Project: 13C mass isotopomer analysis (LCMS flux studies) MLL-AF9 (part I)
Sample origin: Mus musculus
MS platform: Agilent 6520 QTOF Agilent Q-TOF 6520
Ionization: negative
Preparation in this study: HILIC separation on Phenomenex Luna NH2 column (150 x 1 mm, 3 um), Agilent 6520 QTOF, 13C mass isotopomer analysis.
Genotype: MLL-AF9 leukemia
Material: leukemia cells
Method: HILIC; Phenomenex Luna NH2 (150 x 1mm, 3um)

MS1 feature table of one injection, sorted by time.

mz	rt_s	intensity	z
559.177	1631	1.7e3	-
347.089	1632	5.3e3	-
569.095	1632	2.4e3	1
649.208	1632	2.1e3	-
293.176	1632	2.0e3	-
458.228	1632	1.7e3	-
446.218	1632	1.4e3	-
371.083	1632	1.4e3	-
483.134	1633	3.8e3	1
284.264	1633	1.3e3	-
387.061	1634	5.7e3	1
1000.019	1635	1.7e3	-
546.105	1636	3.3e3	-
537.039	1636	2.0e3	-
623.087	1636	1.7e3	-
967.011	1636	1.4e3	2
635.343	1636	1.3e3	-
471.258	1637	3.1e3	-
944.524	1637	2.1e3	-
457.080	1638	1.3e3	-
343.085	1639	2.6e3	-
134.894	1639	2.0e3	-
999.519	1639	1.7e3	1
493.102	1639	1.5e3	-
589.160	1639	1.4e3	-
931.491	1639	1.4e3	2
471.104	1639	1.3e3	-
957.250	1640	2.8e3	-
312.113	1640	1.3e3	-
979.013	1641	2.3e3	2
518.142	1642	4.6e3	-
525.132	1642	4.3e3	1
943.528	1642	3.2e3	-
978.514	1642	2.6e3	2
526.131	1642	1.4e3	-
471.760	1643	1.5e3	-
965.514	1644	3.3e3	1
958.249	1644	2.4e3	1
457.750	1644	1.5e3	-
818.312	1644	1.3e3	-
819.306	1645	5.4e3	1
897.283	1645	3.8e3	1
451.160	1645	3.7e3	-
1140.076	1645	2.7e3	2
425.055	1645	2.0e3	-
598.107	1645	1.9e3	-
793.306	1645	1.9e3	1
889.492	1645	1.4e3	1
734.495	1646	1.9e3	1
452.164	1646	1.8e3	-
457.745	1646	1.8e3	-
463.140	1646	1.8e3	-
115.075	1646	1.5e3	-
916.503	1647	2.2e3	1
481.162	1647	1.9e3	-
195.810	1647	1.4e3	-
569.100	1648	2.1e3	-
944.532	1648	1.8e3	-
609.055	1649	2.7e3	1
915.500	1650	4.4e3	-
482.752	1650	1.3e3	-
475.076	1652	1.3e3	-
818.471	1652	1.2e3	-
617.119	1653	4.1e3	-
457.244	1653	3.8e3	-
276.930	1653	1.5e3	-
470.753	1653	1.3e3	-
868.495	1653	1.3e3	-
621.113	1654	3.2e3	1
257.923	1654	2.7e3	-
423.091	1654	2.2e3	-
663.457	1654	2.0e3	1
763.522	1654	2.0e3	-
601.118	1654	1.8e3	-
332.914	1654	1.7e3	-
848.550	1654	1.6e3	-
619.432	1655	5.4e3	1
599.109	1655	5.0e3	1
607.055	1655	3.7e3	1
619.128	1655	2.7e3	1
326.036	1655	2.1e3	-
312.906	1655	1.8e3	-
331.103	1655	1.6e3	-
405.030	1655	1.5e3	-
329.091	1655	1.5e3	-
388.129	1655	1.4e3	-
663.332	1655	1.3e3	-
458.229	1655	1.3e3	-
345.084	1656	3.5e3	1
623.099	1656	2.5e3	1
232.923	1656	2.4e3	-
618.121	1656	2.3e3	-
274.050	1656	1.8e3	-
420.084	1656	1.7e3	-
347.088	1656	1.7e3	-
529.281	1656	1.3e3	-
272.147	1656	1.3e3	-
713.062	1657	4.0e3	1
330.918	1657	3.1e3	-
400.052	1657	2.2e3	-
